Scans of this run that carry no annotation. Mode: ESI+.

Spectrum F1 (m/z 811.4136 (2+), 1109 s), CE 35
Dominant [>20%] at m/z 680.4243,736.6347.
Intermediate [5-20%] at m/z 666.1279,679.8073,722.6512,737.4628,788.1281,793.6613,1164.5170,1165.5903.

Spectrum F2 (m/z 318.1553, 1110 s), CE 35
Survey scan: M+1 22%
Dominant [>20%] at m/z 144.0903,158.1405,175.1339,258.1448,300.1328,301.1298.
Intermediate [5-20%] at m/z 112.1364,157.1613,201.0972.
Minor [<5%] at m/z 240.1341.

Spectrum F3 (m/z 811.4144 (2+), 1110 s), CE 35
Dominant [>20%] at m/z 680.4501,736.7708,737.6154.
Intermediate [5-20%] at m/z 666.1920,679.7952,722.7131,788.3882,793.5444,1066.4456,1165.5596.

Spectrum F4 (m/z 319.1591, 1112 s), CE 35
Dominant [>20%] at m/z 144.0988,157.1416,158.1021,175.1105,176.1030,300.1313,301.1240,302.1350.
Intermediate [5-20%] at m/z 159.1637,259.1734.

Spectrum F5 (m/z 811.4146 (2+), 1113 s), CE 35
Dominant [>20%] at m/z 679.9188,680.5507,736.6758,737.4691,788.2782.
Intermediate [5-20%] at m/z 666.2038,723.0179,793.5459,1164.5835,1165.5721.

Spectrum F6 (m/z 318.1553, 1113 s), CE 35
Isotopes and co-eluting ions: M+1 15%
Dominant [>20%] at m/z 144.1223,157.1144,158.1273,175.1575,258.1582,300.1503,301.1577.
Intermediate [5-20%] at m/z 240.1238.
Minor [<5%] at m/z 201.1557,259.1615.

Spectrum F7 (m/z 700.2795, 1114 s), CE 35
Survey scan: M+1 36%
Dominant [>20%] at m/z 234.8813,323.1738,341.1282.
Intermediate [5-20%] at m/z 271.2574,291.2035,358.1327,358.9535,520.4849,558.9247,651.3708.

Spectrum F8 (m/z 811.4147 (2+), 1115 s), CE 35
Dominant [>20%] at m/z 680.1142,736.2969,737.0295,788.0919.
Intermediate [5-20%] at m/z 666.6082,680.9836,722.6470,801.8498,1164.5227,1165.5911.

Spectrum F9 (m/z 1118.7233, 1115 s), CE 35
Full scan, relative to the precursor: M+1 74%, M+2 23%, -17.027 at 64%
Dominant [>20%] at m/z 962.6959.

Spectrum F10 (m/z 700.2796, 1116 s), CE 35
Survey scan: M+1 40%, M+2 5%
Dominant [>20%] at m/z 234.9740,341.0739.
Intermediate [5-20%] at m/z 204.8442,262.8979,291.2104,323.1625,357.4150,472.5081,520.7744,597.6088.

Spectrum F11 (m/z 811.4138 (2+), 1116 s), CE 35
Dominant [>20%] at m/z 680.1600,736.6200.
Intermediate [5-20%] at m/z 666.1301,681.0060,722.6520,737.4572,788.2324,1164.5361,1165.5181,1221.5166.

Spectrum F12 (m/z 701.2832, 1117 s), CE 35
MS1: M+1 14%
Dominant [>20%] at m/z 235.1353,235.9999,292.0400,323.0432,341.2672,342.2311,539.3008,549.5448,571.4963,591.0289.

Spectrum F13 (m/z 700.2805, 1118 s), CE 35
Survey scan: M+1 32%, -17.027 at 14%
Dominant [>20%] at m/z 235.0398,341.1463.
Intermediate [5-20%] at m/z 239.2151,279.1168,323.2059,358.6782,520.3351,548.6498,593.9253,664.5577.

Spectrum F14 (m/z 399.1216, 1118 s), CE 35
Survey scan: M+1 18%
Dominant [>20%] at m/z 160.1776,237.0737.
Minor [<5%] at m/z 279.1272.

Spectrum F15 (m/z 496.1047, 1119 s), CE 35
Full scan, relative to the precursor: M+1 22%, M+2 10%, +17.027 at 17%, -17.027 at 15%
Dominant [>20%] at m/z 374.9609,398.9303,455.7100,479.0114.
Intermediate [5-20%] at m/z 347.3065,365.1697,450.1516,451.9483,476.0166,481.2584.

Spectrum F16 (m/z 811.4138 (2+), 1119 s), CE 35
Dominant [>20%] at m/z 680.5115,736.6761,737.4803.
Intermediate [5-20%] at m/z 666.1461,679.8181,722.7436,788.4630,793.6954,1164.5073,1165.5569.

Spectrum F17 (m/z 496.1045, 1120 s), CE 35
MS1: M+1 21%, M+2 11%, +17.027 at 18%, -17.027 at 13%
Dominant [>20%] at m/z 374.9345,398.4063,399.0504,450.2560,479.4112,481.0036.
Intermediate [5-20%] at m/z 283.0501,321.2900,404.8800,454.9346.

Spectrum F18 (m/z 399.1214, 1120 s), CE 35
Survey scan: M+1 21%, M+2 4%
Dominant [>20%] at m/z 160.0686,237.0739.
Minor [<5%] at m/z 279.0784.

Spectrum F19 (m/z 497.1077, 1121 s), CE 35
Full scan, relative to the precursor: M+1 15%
Dominant [>20%] at m/z 479.1743,480.0225.
Intermediate [5-20%] at m/z 255.0051,353.1415,399.9479,416.0990,422.1987,423.7984,460.8421,485.2811.

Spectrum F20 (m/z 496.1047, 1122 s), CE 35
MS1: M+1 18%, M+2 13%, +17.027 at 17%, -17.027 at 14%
Dominant [>20%] at m/z 398.9024,479.3253.
Intermediate [5-20%] at m/z 325.0916,380.2328,425.0446.
Minor [<5%] at m/z 357.0080,404.1187,423.9465,452.0445,464.2122.

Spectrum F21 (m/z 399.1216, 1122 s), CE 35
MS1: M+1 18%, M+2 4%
Dominant [>20%] at m/z 160.1055,237.0391.

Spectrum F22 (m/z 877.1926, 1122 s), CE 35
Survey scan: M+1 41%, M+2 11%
Dominant [>20%] at m/z 309.2894,351.4267,496.8596,635.1126,651.5873,713.9662,717.0430,838.6336,858.3054,859.1776.

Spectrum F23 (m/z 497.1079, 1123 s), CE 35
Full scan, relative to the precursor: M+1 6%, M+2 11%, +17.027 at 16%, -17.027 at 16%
Dominant [>20%] at m/z 160.1771,399.9898,479.0100.
Intermediate [5-20%] at m/z 283.2402,460.3561,479.9982.
Minor [<5%] at m/z 267.0645,451.4641.

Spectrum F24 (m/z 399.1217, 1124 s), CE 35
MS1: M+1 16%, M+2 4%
Dominant [>20%] at m/z 160.1696,237.0683.

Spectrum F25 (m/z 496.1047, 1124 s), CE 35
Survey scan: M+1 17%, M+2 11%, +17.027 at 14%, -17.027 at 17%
Dominant [>20%] at m/z 398.9186,452.2596,460.4658,478.2278,479.1096.
Intermediate [5-20%] at m/z 234.2425,237.1126,308.0513,375.0965,464.8622.

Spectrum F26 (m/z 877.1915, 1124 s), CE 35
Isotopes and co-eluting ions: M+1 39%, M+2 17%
Dominant [>20%] at m/z 490.0032,533.0558,615.2551,651.9719,715.0648,730.4249,774.5433,778.3312,841.1553,857.8074.

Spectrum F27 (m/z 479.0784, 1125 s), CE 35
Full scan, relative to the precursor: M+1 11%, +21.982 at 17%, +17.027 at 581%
Dominant [>20%] at m/z 160.0796,237.0225,398.9261.

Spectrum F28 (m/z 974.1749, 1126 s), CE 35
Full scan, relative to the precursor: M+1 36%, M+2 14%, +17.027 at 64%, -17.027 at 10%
Dominant [>20%] at m/z 369.1772,565.2401,741.0532,906.4891.
Intermediate [5-20%] at m/z 746.2814.

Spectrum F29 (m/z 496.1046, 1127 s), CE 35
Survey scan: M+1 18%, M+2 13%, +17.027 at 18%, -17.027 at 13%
Dominant [>20%] at m/z 399.0130,477.8210,478.8793.
Intermediate [5-20%] at m/z 297.0791,374.9543,407.8330,415.9710,440.2516,450.2306,467.8960.

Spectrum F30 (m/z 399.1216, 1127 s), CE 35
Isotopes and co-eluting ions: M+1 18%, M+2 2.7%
Dominant [>20%] at m/z 160.1385,237.0892.
Minor [<5%] at m/z 279.0515.

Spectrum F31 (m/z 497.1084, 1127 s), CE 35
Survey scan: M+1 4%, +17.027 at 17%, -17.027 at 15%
Dominant [>20%] at m/z 160.1446,352.0576,479.1649,479.9162.
Intermediate [5-20%] at m/z 337.0946,346.0920,375.0802,400.0541,450.0717,472.3646.

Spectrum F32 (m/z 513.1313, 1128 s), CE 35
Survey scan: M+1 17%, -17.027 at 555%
Dominant [>20%] at m/z 235.1687,237.1683,292.8834,326.9938,410.3594,424.2620,433.1202,437.0385,441.0335,467.3492.

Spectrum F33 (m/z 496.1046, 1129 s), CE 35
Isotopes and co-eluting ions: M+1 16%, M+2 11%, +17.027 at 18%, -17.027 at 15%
Dominant [>20%] at m/z 366.2471,398.3028,478.9305.
Intermediate [5-20%] at m/z 349.1923,375.0974,383.1982,407.0082,431.5063,459.1711,471.4347.

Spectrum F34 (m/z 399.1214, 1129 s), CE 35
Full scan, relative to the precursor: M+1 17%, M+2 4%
Dominant [>20%] at m/z 160.1656,237.0569.
Minor [<5%] at m/z 279.1367.

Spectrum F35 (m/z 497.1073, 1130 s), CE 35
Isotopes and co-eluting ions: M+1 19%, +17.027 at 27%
Dominant [>20%] at m/z 478.8743.
Intermediate [5-20%] at m/z 322.1854,375.2120,399.7917,441.1639,441.8465,459.2968,461.5557,472.3651,480.2805.

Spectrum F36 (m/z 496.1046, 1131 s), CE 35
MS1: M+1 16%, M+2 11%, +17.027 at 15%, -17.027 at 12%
Dominant [>20%] at m/z 375.1196,398.9109,478.1653,479.0363.
Intermediate [5-20%] at m/z 177.1650,222.9450,270.8659,343.1672,413.7802,467.1375.

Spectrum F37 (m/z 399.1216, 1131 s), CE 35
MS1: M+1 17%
Dominant [>20%] at m/z 160.0918,237.0627.
Intermediate [5-20%] at m/z 279.0890.
Minor [<5%] at m/z 381.1795.

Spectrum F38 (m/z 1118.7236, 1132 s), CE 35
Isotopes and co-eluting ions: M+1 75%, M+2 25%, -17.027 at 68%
Dominant [>20%] at m/z 650.1755,962.3511,1084.4053,1099.3613.
Intermediate [5-20%] at m/z 719.9108,738.0827,791.6495,1057.8054,1100.4729.

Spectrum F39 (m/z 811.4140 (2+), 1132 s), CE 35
Dominant [>20%] at m/z 680.6279,736.5997,737.4864.
Intermediate [5-20%] at m/z 666.1138,679.7563,722.6671,788.2260,1065.5001,1164.5641,1165.6005.

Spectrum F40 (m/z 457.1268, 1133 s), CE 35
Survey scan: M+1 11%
Dominant [>20%] at m/z 295.0925,439.0724.
Intermediate [5-20%] at m/z 277.1475,337.1820,361.0465,373.1197,384.9995,403.0275,421.0989.
Minor [<5%] at m/z 319.0903.

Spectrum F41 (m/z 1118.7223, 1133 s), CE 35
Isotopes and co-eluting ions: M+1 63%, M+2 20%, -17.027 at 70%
Dominant [>20%] at m/z 561.5782,802.4768,1100.7610.

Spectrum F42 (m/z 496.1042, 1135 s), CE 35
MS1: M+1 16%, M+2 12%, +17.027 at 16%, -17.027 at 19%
Dominant [>20%] at m/z 398.3166,477.2848,478.5758,479.3024.
Intermediate [5-20%] at m/z 221.2121,281.0287,373.3087,393.0489,397.2755,400.1762.

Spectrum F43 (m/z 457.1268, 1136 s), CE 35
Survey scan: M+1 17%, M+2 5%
Dominant [>20%] at m/z 295.1321,438.9548.
Intermediate [5-20%] at m/z 337.1926,361.1091,373.0860,403.0854,421.1750.
Minor [<5%] at m/z 276.9974.

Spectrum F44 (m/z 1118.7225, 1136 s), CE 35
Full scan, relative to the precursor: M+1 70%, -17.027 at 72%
Dominant [>20%] at m/z 406.1146,1008.4495,1069.7532,1101.8007.
Intermediate [5-20%] at m/z 482.9702,923.9431.

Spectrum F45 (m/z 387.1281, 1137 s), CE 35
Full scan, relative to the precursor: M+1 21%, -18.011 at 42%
Dominant [>20%] at m/z 369.1207.

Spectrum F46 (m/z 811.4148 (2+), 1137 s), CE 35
Dominant [>20%] at m/z 679.7725,680.4547,736.6283,737.4625.
Intermediate [5-20%] at m/z 666.0550,722.6142,788.1206,793.4731,1164.5553,1165.5536.

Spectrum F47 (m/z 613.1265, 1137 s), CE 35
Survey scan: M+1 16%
Dominant [>20%] at m/z 410.0073.
Minor [<5%] at m/z 398.3654,399.3263,400.3273,450.2775,451.1804.

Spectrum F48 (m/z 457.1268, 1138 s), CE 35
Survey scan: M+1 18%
Dominant [>20%] at m/z 295.1615,438.9638.
Intermediate [5-20%] at m/z 277.1071,337.1503,361.2131,403.1128,421.0982.
Minor [<5%] at m/z 319.1875,373.0240,385.1360.

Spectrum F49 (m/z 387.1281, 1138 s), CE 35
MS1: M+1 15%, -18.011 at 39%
Dominant [>20%] at m/z 369.0416.
Minor [<5%] at m/z 207.1306.

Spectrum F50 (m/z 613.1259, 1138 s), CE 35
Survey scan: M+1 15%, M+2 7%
Dominant [>20%] at m/z 410.0067.
Intermediate [5-20%] at m/z 451.1965.
Minor [<5%] at m/z 399.3064,400.3253,450.2546.

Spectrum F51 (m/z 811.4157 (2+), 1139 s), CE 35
Dominant [>20%] at m/z 680.1923,736.7610,737.4758,788.5767.
Intermediate [5-20%] at m/z 666.2477,680.8394,722.8759,793.5671,1164.4924,1165.5341.

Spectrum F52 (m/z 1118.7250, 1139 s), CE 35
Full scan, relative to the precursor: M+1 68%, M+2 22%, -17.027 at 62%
Dominant [>20%] at m/z 1092.9027.
Intermediate [5-20%] at m/z 888.4264,905.8745,1090.4845.

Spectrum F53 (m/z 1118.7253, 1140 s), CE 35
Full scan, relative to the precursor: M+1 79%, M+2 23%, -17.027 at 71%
Dominant [>20%] at m/z 825.6066,1023.3359,1077.0688.
Intermediate [5-20%] at m/z 667.3788,690.2357,904.7723,931.9434.
Minor [<5%] at m/z 962.7625.

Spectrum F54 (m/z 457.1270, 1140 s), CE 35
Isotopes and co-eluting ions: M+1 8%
Dominant [>20%] at m/z 295.0892,439.0624.
Intermediate [5-20%] at m/z 337.0431,361.1655,385.0868,403.0578,420.6805.
Minor [<5%] at m/z 277.1613,319.0397,350.0272.

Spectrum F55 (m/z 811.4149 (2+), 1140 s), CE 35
Dominant [>20%] at m/z 680.1756,736.7066.
Intermediate [5-20%] at m/z 666.1830,681.0246,722.8178,737.5483,788.1808,793.6890,1164.5071,1165.4802.

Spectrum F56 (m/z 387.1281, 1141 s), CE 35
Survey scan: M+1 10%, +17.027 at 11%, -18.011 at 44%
Dominant [>20%] at m/z 369.1550.
Intermediate [5-20%] at m/z 207.1492.

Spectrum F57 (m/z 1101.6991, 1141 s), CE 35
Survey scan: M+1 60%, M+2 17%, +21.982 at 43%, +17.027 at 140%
Dominant [>20%] at m/z 647.3082,665.2366,1083.6731.
Intermediate [5-20%] at m/z 485.2816,486.1881,607.3406,891.4620,970.3197,988.4310,1043.4039.

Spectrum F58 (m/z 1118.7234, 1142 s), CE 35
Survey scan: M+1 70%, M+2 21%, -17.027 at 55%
Dominant [>20%] at m/z 477.2721,737.5272,794.0592,843.5841,1090.5381.

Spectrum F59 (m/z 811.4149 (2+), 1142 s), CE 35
Dominant [>20%] at m/z 680.1564,736.6949,737.4905,788.3266.
Intermediate [5-20%] at m/z 666.1415,680.9920,723.0945,793.2083,1164.5515,1165.5623.

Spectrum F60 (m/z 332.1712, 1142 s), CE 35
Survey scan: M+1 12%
Dominant [>20%] at m/z 144.0496,172.1287,189.1174,258.1019,301.1187,314.1922,315.1647.
Intermediate [5-20%] at m/z 158.1902.
Minor [<5%] at m/z 259.1422,284.0778.

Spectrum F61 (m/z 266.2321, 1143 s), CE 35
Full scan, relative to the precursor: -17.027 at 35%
Dominant [>20%] at m/z 202.0696,237.9483,249.1477,251.0786.
Intermediate [5-20%] at m/z 166.0613,167.0830,174.0923,239.0456,250.1170.
Minor [<5%] at m/z 138.1618.

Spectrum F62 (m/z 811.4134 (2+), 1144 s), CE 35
Dominant [>20%] at m/z 666.1446,680.0908,680.9565,736.4044,737.0963,788.6321,1165.6029.
Intermediate [5-20%] at m/z 722.6684,801.9124,1164.5529.

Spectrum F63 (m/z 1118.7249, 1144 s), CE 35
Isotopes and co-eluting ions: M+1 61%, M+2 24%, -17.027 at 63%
Dominant [>20%] at m/z 668.2463,761.6382,869.6570,1016.2905,1017.1277,1087.0737,1091.6143.
Intermediate [5-20%] at m/z 1056.1122.

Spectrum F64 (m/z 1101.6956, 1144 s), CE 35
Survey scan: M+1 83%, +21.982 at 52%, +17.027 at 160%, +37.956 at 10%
Dominant [>20%] at m/z 647.3336,665.1906,1083.6575.
Intermediate [5-20%] at m/z 339.1737,485.3328,486.2357,607.2319,891.3641,1043.3235.
Minor [<5%] at m/z 632.2753.

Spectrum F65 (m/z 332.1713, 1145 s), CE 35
Dominant [>20%] at m/z 144.1148,172.1347,189.1596,258.1346,301.1944,314.1798,315.2477.
Minor [<5%] at m/z 240.2292,259.1457,284.0276.

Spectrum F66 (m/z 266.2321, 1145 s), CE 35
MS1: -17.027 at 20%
Dominant [>20%] at m/z 201.9805,238.0663,248.9445,251.0140.
Intermediate [5-20%] at m/z 165.9993,174.1210,221.1190,222.9672,225.0202,249.9371.

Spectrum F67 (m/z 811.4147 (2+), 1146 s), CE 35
Dominant [>20%] at m/z 680.1080,736.6110.
Intermediate [5-20%] at m/z 666.0900,681.0710,722.6878,737.4744,788.1481,793.4671,1164.5287,1165.5836.

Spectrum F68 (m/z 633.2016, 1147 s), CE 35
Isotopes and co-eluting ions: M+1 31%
Dominant [>20%] at m/z 308.9805,471.0181.
Intermediate [5-20%] at m/z 291.0986,452.7665.
Minor [<5%] at m/z 615.2673.

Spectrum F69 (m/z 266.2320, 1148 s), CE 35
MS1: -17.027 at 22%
Dominant [>20%] at m/z 202.0797,237.9839,249.1754,251.0987.
Intermediate [5-20%] at m/z 166.0336,224.8874,239.0961,248.2737.
Minor [<5%] at m/z 167.0444,249.8915.

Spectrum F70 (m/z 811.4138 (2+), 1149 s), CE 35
Dominant [>20%] at m/z 680.1597,736.6669,737.4801.
Intermediate [5-20%] at m/z 666.0803,681.0085,722.7889,788.2642,793.8989,1164.5682,1165.5513.

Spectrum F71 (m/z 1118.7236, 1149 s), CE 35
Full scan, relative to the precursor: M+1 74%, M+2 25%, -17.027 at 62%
Dominant [>20%] at m/z 340.2336,749.3890,768.9874,893.3840,1002.4901,1056.1082,1100.8239.
Intermediate [5-20%] at m/z 924.0682.

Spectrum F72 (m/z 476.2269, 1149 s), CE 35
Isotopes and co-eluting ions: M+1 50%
Dominant [>20%] at m/z 221.1176,417.0520.

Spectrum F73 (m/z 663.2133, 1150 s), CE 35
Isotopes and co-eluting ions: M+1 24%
Dominant [>20%] at m/z 321.0790,338.9609,500.9266.
Minor [<5%] at m/z 261.0460.

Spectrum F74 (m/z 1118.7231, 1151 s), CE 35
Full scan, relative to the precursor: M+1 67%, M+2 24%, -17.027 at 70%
Dominant [>20%] at m/z 747.5128,1063.8809.

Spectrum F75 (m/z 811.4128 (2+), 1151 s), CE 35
Dominant [>20%] at m/z 680.0728,736.5965.
Intermediate [5-20%] at m/z 666.1013,681.0009,723.0319,737.4579,788.0976,793.6179,1164.5249,1165.5676.

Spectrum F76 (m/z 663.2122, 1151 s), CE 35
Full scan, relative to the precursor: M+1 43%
Dominant [>20%] at m/z 321.0228,339.1589,500.9756.
Intermediate [5-20%] at m/z 338.4009.

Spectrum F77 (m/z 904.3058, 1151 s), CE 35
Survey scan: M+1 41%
Dominant [>20%] at m/z 338.1842,634.1445,662.4529,718.4647,742.1879,764.1212,823.4377,850.2224,886.3467.
Intermediate [5-20%] at m/z 559.4990.

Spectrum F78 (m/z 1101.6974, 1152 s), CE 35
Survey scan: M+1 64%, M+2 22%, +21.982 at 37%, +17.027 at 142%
Dominant [>20%] at m/z 647.3176,665.2369,1083.5520.
Intermediate [5-20%] at m/z 339.2894,485.2581,486.1614,607.3256,891.4192,970.4365,1043.4980.

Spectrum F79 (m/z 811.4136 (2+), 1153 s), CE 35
Dominant [>20%] at m/z 680.1782,736.2862,736.9927.
Intermediate [5-20%] at m/z 666.4963,680.8663,722.7421,788.3630,793.6698,1164.5684,1165.5815.

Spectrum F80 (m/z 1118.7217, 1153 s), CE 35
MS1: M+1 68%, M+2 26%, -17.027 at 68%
Dominant [>20%] at m/z 649.2658,852.7511.

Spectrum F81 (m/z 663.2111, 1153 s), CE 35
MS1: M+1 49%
Dominant [>20%] at m/z 321.1153,339.0644,500.8954.
Minor [<5%] at m/z 261.0153.

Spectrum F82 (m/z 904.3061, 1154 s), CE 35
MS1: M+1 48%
Dominant [>20%] at m/z 445.4434,528.6202,612.0383,764.7878,774.2274,828.6783,836.5268,886.3528,892.9648,894.5619.

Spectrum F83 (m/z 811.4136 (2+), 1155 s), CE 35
Dominant [>20%] at m/z 679.8322,680.4759,736.6325.
Intermediate [5-20%] at m/z 666.1464,722.6428,737.4659,788.1268,793.5104,1164.5352,1165.5284.

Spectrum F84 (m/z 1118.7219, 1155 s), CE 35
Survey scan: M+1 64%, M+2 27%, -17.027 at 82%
Dominant [>20%] at m/z 502.7270,763.2870.

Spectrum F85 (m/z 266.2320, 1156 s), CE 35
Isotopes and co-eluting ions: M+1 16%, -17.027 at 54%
Dominant [>20%] at m/z 202.1183,238.0111,251.1232.
Intermediate [5-20%] at m/z 166.0383,167.0914,174.0065,235.2831,239.0705,248.1420,249.0690.

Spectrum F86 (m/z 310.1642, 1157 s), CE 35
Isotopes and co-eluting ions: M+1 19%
Dominant [>20%] at m/z 251.0715.

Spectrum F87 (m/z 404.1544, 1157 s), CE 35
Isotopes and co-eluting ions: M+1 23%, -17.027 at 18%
Dominant [>20%] at m/z 195.2512,207.1015,225.0625,298.3694,332.2416,358.3551,368.2664.
Intermediate [5-20%] at m/z 181.8745,388.7913,402.0041.

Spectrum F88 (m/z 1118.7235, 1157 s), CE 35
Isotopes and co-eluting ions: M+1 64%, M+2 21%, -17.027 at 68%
Dominant [>20%] at m/z 505.4025,714.2128,892.1769,985.2311.

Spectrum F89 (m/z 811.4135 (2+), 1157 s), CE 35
Dominant [>20%] at m/z 680.1562,736.6487,737.5098,788.1089.
Intermediate [5-20%] at m/z 666.1179,722.6700,793.2031,1066.4363,1164.5388,1165.5364.

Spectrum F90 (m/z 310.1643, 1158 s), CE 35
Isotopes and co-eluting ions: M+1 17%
Dominant [>20%] at m/z 251.1011.

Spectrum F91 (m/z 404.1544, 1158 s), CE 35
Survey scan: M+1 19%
Dominant [>20%] at m/z 231.2336,251.0155,273.1204,302.0536,304.0793,307.8153,339.9796,357.9049,368.2199,386.3219.

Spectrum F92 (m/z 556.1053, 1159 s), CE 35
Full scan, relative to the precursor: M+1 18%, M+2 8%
Dominant [>20%] at m/z 409.9866.
Minor [<5%] at m/z 162.2040.

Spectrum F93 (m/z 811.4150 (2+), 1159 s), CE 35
Dominant [>20%] at m/z 679.8073,680.4153,736.6054.
Intermediate [5-20%] at m/z 666.0673,681.0699,722.6635,737.4896,788.1315,1164.5248,1165.5819.

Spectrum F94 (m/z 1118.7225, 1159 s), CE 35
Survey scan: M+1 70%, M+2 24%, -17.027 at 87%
Dominant [>20%] at m/z 355.4176,1101.5288.

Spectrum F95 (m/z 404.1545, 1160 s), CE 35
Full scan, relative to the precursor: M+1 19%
Dominant [>20%] at m/z 175.1711,207.1144,225.1624,331.7862,344.9742,362.8587,370.2387,371.7233,386.0415,389.2356.

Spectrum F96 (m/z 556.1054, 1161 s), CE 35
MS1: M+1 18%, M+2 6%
Dominant [>20%] at m/z 409.9732.

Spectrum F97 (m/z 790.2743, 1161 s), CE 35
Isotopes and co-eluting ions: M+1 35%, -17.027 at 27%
Dominant [>20%] at m/z 317.1052,370.2639,470.1699,528.3833,591.5632,610.2495,628.5583,699.7661,771.9242,773.1034.

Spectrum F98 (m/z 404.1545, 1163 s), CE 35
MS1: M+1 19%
Dominant [>20%] at m/z 178.0098,181.0541,207.2347,324.1518,326.1455,342.2905,358.9001,374.6853,386.2790,387.9590.

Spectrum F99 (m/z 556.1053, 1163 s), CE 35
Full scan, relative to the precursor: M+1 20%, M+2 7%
Dominant [>20%] at m/z 409.9669.
Minor [<5%] at m/z 162.1449.

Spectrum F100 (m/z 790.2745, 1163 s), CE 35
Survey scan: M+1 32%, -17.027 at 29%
Dominant [>20%] at m/z 262.0021,315.1356,366.4208,394.8905,679.6581,688.9772,716.9240,758.5355,771.8331,773.5692.

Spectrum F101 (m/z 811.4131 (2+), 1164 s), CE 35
Dominant [>20%] at m/z 680.2163,736.3653,737.0333.
Intermediate [5-20%] at m/z 666.2067,681.0108,722.8352,788.4719,794.1887,1164.4637,1165.5056.

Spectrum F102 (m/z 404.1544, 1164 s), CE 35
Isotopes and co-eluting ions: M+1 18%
Dominant [>20%] at m/z 175.1171,207.1070,225.0514,282.0314,303.0214,320.3871,379.2585,386.4692,391.1852,402.3320.

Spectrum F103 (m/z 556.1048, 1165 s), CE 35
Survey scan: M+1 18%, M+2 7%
Dominant [>20%] at m/z 409.9991.
Intermediate [5-20%] at m/z 162.1790.

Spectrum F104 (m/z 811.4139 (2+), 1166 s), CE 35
Dominant [>20%] at m/z 680.1161,736.3367,737.0424.
Intermediate [5-20%] at m/z 666.0828,681.0164,722.6131,787.8676,788.5584,1164.5391,1165.5500.

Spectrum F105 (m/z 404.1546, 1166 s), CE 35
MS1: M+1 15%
Dominant [>20%] at m/z 225.1684,241.9654,291.8118,371.1812,372.3296,373.3019,388.0319,394.8907.
Intermediate [5-20%] at m/z 207.0960,396.1005.

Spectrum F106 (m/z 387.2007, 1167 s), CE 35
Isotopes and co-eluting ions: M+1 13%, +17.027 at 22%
Dominant [>20%] at m/z 207.1494,225.1888,368.9442.
Intermediate [5-20%] at m/z 149.0921,161.1384,189.2064,351.1647,353.9511.
Minor [<5%] at m/z 270.7007,367.7709.

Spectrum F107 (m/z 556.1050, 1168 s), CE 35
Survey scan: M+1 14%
Dominant [>20%] at m/z 410.1035.
Intermediate [5-20%] at m/z 499.9689,538.3719.
Minor [<5%] at m/z 407.0391.

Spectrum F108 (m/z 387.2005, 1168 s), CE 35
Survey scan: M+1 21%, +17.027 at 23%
Dominant [>20%] at m/z 207.1102,368.9997.
Intermediate [5-20%] at m/z 146.9771,189.2225,225.1770,353.9860,367.2441,368.0613.
Minor [<5%] at m/z 135.0703,372.1691.

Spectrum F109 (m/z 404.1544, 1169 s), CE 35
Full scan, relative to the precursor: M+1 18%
Dominant [>20%] at m/z 207.1494,225.2567,330.0392,343.8563,360.2020,385.7970,388.0854,388.9240.
Intermediate [5-20%] at m/z 238.1379,372.0819.

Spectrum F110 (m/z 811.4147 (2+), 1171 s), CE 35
Dominant [>20%] at m/z 680.1734,736.3421,737.0291,788.3340.
Intermediate [5-20%] at m/z 666.1453,680.9181,722.8456,794.1021,1164.5682,1165.5319.

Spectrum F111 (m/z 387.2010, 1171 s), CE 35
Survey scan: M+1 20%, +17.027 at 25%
Dominant [>20%] at m/z 207.2140,224.8835,368.8715.
Intermediate [5-20%] at m/z 149.1718,189.2198,333.7412,341.1929,351.1786,356.0640.
Minor [<5%] at m/z 364.8611.

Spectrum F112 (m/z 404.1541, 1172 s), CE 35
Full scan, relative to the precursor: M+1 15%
Dominant [>20%] at m/z 225.1335,335.8492.
Intermediate [5-20%] at m/z 165.0385,242.1365,359.0834,366.2250,376.0337,377.0032,385.8907,396.0421.

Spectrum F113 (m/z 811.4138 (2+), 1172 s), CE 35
Dominant [>20%] at m/z 680.1642,736.3879,737.0175.
Intermediate [5-20%] at m/z 666.1465,680.8858,722.7094,727.8870,788.1830,1164.5085,1165.6317.

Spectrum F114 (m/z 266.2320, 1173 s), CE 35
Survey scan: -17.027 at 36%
Dominant [>20%] at m/z 202.0125,237.9548,248.9438,251.0539.
Intermediate [5-20%] at m/z 166.0777,174.1532,236.0553,238.9026,248.1168,250.1666.

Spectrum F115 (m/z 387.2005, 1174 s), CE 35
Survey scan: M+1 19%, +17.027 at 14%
Dominant [>20%] at m/z 207.0930,225.0263,368.9289,371.9450.
Intermediate [5-20%] at m/z 326.8676,339.0329,345.9453,351.1637,354.0893,369.6943.

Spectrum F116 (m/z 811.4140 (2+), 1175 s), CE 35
Dominant [>20%] at m/z 679.7842,680.5630,736.6684.
Intermediate [5-20%] at m/z 666.1484,722.5966,737.5206,787.8007,788.5594,1164.5355,1165.5352.

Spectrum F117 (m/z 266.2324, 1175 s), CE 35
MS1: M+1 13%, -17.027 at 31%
Dominant [>20%] at m/z 202.0489,237.9980,248.1348,249.0524,251.0054.
Intermediate [5-20%] at m/z 165.9970,204.1858,222.1463,224.9292,250.1214.

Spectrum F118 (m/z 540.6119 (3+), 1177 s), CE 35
Dominant [>20%] at m/z 378.2629,497.0605,512.5469,522.2852,523.2667,526.1047,736.1102.
Intermediate [5-20%] at m/z 409.3982,524.2642,617.4970.

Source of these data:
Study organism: Brassica oleracea var. capitata
MS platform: LTQ-FT (Thermo Fisher Scientific)
Sample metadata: cultivar: T-767; tissue: leaf; organism: Brassica oleracea var. capitata
Data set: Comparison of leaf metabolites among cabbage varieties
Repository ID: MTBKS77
